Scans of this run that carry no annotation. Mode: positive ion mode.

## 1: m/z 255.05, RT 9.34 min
#mass;int
207.20;334
209.04;50
213.05;41
217.13;503
219.18;58
221.10;147
225.21;46
235.14;1000
236.05;112
236.58;46
237.14;273
238.04;40
253.17;46

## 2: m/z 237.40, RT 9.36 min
#mass;int
201.10;148
206.97;166
208.16;54
209.08;1000
210.16;163
217.10;826
218.14;135
219.16;680
220.03;87
225.02;60

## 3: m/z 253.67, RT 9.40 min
#mass;int
205.23;45
207.08;346
208.13;44
217.19;359
218.10;93
219.12;41
221.05;44
225.16;41
233.16;64
234.18;84
235.14;1000
236.98;57
242.68;47

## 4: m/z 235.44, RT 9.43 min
#mass;int
206.94;90
209.08;109
215.06;203
216.07;68
217.14;1000
218.03;195
219.01;75
224.22;41

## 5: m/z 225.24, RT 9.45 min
#mass;int
205.02;1000
205.80;60
206.35;50
207.13;863
208.09;217
209.08;203
211.47;121
216.85;52

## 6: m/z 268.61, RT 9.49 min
#mass;int
207.06;56
208.04;99
209.09;285
211.05;125
213.02;42
223.33;78
231.15;116
233.08;86
234.92;75
237.08;1000
238.14;87
248.25;57
249.17;651
249.93;162
251.12;63

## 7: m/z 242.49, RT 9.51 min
#mass;int
201.15;296
202.32;88
205.07;74
206.14;57
210.96;425
212.13;117
212.94;57
214.12;123
215.90;40
222.08;430
223.04;1000
224.13;204
225.05;693
225.98;68
227.08;226
227.41;51
229.04;133

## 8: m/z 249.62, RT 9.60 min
#mass;int
203.06;72
203.92;53
205.03;91
213.08;247
218.82;58
229.24;80
230.05;84
231.09;1000
231.99;125

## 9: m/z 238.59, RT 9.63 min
#mass;int
200.98;66
203.09;68
209.04;1000
209.91;45
219.08;311
219.36;62
220.98;275
222.02;76

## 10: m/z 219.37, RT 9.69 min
#mass;int
200.06;846
201.23;1000
201.97;458
203.09;189
203.58;46
204.76;65
207.92;425
208.80;211
216.94;713
217.77;43

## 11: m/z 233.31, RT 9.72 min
#mass;int
203.05;183
203.87;161
204.96;60
206.00;194
213.06;1000
213.57;67
214.02;143
214.93;407
215.96;60
217.14;580
219.85;67
233.24;64

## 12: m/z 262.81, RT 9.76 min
#mass;int
200.99;64
203.16;293
205.09;98
207.09;232
214.16;42
215.23;46
217.04;117
225.39;44
227.11;71
242.19;51
243.03;194
245.14;1000

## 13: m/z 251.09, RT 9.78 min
#mass;int
205.04;71
206.02;72
207.21;63
207.77;49
209.36;52
210.13;66
213.12;82
215.10;339
220.84;48
222.14;126
223.07;90
224.04;86
229.17;135
231.12;490
232.11;276
233.21;1000
234.08;165
238.02;64
238.96;70
251.33;52

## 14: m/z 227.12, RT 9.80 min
#mass;int
200.22;45
207.04;283
208.02;456
209.16;1000
212.07;76
224.94;75
227.37;44

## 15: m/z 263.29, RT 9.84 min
#mass;int
201.10;70
202.16;61
203.12;318
207.14;161
217.07;100
227.12;269
228.04;52
243.00;54
245.15;1000
246.09;106

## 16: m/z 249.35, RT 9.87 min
#mass;int
200.06;65
202.12;65
204.12;92
205.02;47
206.98;59
212.85;103
213.40;192
218.68;60
221.05;61
226.96;57
229.05;746
230.04;327
231.07;1000
231.96;161
232.96;157
235.01;98
239.93;208
247.02;67

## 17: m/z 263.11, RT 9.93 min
#mass;int
203.10;259
207.04;232
217.10;96
227.16;358
243.02;104
243.89;58
245.11;1000
246.13;61

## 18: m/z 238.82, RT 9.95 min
#mass;int
203.10;70
209.06;1000
210.06;122
211.15;41
219.08;284
220.14;81
221.15;434
222.02;41

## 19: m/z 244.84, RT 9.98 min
#mass;int
200.07;263
201.12;76
202.12;112
203.10;57
207.05;131
209.02;89
215.94;217
217.16;160
221.07;91
222.94;76
224.65;176
225.05;50
226.06;530
227.16;1000
228.03;109
229.06;234
230.32;93
233.85;52
242.92;273

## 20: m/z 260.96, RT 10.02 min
#mass;int
201.09;169
203.16;137
205.05;53
215.07;196
215.93;80
217.02;198
217.94;92
225.23;129
229.04;98
229.98;242
231.02;159
240.98;1000
242.05;107
243.11;825
243.82;80
248.03;218
250.12;169
256.93;41
259.02;72
260.84;260

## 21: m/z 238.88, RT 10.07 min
#mass;int
201.04;151
209.07;1000
219.15;251
221.04;204
222.05;48

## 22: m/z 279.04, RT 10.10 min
#mass;int
201.07;109
203.06;143
207.25;53
217.13;124
219.04;1000
221.05;232
223.03;45
231.09;101
235.05;65
241.05;144
242.97;55
244.05;60
249.02;56
257.97;77
259.20;258
261.16;273

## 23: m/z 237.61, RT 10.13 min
#mass;int
201.01;53
207.93;65
209.08;1000
210.10;76
217.16;110
218.07;74
219.17;204
220.17;67
221.07;42

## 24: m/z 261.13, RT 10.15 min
#mass;int
200.22;73
203.12;116
215.08;288
217.29;81
225.10;93
230.18;83
230.88;100
233.19;63
241.12;647
242.09;76
243.21;1000
244.85;55
256.92;88

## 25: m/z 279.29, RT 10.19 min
#mass;int
200.33;42
200.95;234
202.42;53
203.08;129
209.16;57
219.05;1000
220.91;132
231.14;114
233.06;100
235.09;45
241.26;166
243.18;42
249.06;68
258.17;82
259.04;270
261.20;281
265.96;60

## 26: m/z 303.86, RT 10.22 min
#mass;int
201.05;195
203.11;369
204.22;102
205.09;60
211.15;172
213.11;46
215.17;219
217.08;62
219.12;57
225.13;75
229.13;156
240.21;137
243.21;71
247.23;131
247.89;49
257.20;210
261.22;48
267.18;176
275.16;1000
276.26;192
283.10;42
285.20;762
286.08;130
286.41;54
287.11;41

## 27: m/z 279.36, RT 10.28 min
#mass;int
200.99;193
201.99;43
205.22;145
207.12;63
219.00;1000
221.08;127
223.10;222
231.04;82
235.55;89
236.92;123
242.36;63
243.21;517
258.15;46
259.12;276
260.12;62
261.12;666
262.09;134

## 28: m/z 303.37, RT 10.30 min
#mass;int
200.99;181
201.89;43
202.98;40
204.09;188
205.06;76
211.09;196
212.16;71
214.99;185
224.84;169
229.18;88
233.04;90
238.21;58
239.23;74
240.34;207
243.00;134
247.02;308
247.47;60
257.19;72
262.28;99
267.14;114
275.21;727
276.18;172
285.22;1000
286.10;156
300.85;100
303.73;123

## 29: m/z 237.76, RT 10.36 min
#mass;int
200.06;66
201.07;124
209.05;1000
210.00;42
217.13;77
217.94;88
218.96;187
220.09;98
221.10;69

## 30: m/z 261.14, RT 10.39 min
#mass;int
201.24;124
205.14;144
205.96;56
215.23;180
216.02;47
217.20;58
224.06;52
229.99;57
231.18;234
241.12;1000
241.99;193
243.05;817
244.20;46
245.05;42
259.08;197

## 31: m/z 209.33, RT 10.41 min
#mass;int
206.70;1000

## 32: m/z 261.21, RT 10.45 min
#mass;int
203.32;49
205.03;119
211.05;399
213.05;209
215.13;224
216.03;104
217.07;399
219.10;51
222.98;188
225.12;71
231.14;87
232.90;86
241.11;468
241.46;110
242.10;174
243.11;1000
243.52;104
244.10;490
244.89;166
249.06;327
258.98;174
261.48;77

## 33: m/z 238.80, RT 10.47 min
#mass;int
201.17;108
202.13;56
209.06;1000
210.02;107
219.15;600
220.16;68
221.08;315
225.00;100
227.11;41
228.61;89

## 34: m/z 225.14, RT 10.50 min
#mass;int
205.11;1000
205.90;94
206.89;867
207.33;132
208.02;359
209.82;56
212.02;40
222.92;89
224.82;88

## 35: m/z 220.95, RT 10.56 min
#mass;int
200.94;265
202.10;64
203.07;1000
203.99;143

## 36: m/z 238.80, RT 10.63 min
#mass;int
201.06;60
203.04;67
207.02;51
209.01;1000
210.09;177
211.01;81
219.06;630
220.17;62
221.07;318
221.63;43

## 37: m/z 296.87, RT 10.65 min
#mass;int
220.95;44
235.17;56
240.06;71
259.11;71
261.21;51
267.18;52
277.23;1000
278.17;180
279.14;551
280.14;66

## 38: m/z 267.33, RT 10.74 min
#mass;int
202.92;97
205.08;83
207.11;405
208.19;455
209.10;724
210.14;148
211.09;121
211.95;61
212.95;42
221.10;193
223.12;86
223.95;115
229.13;290
231.06;667
231.84;53
235.13;240
235.83;100
239.12;63
242.45;84
247.11;1000
249.16;947
250.14;52
253.00;52
266.96;113

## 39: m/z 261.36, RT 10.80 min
#mass;int
201.00;286
202.99;406
205.26;90
212.99;93
215.10;329
217.04;130
218.03;154
218.89;221
225.10;126
228.04;46
232.09;320
233.17;194
234.20;159
238.76;90
241.03;646
242.07;190
243.16;1000
243.99;419
248.22;116

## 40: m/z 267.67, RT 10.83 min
#mass;int
203.03;105
205.08;189
207.17;198
209.06;398
210.94;239
219.12;121
219.91;101
221.14;86
222.12;54
223.14;84
224.02;94
225.96;45
231.16;147
233.23;43
235.16;352
235.96;90
237.14;633
238.50;51
248.14;374
249.09;1000
250.09;246
251.16;379
252.09;264

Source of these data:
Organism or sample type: Glutamicibacter arilaitensis
Acquired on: impact
Run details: treatment: untreated (no desferrioxamine); setting: large scale culture; strain: JB182; medium: 10% liquid cheese curd medium
Project: fractionated extractions JB182 qTOF Fractions D E F
Repository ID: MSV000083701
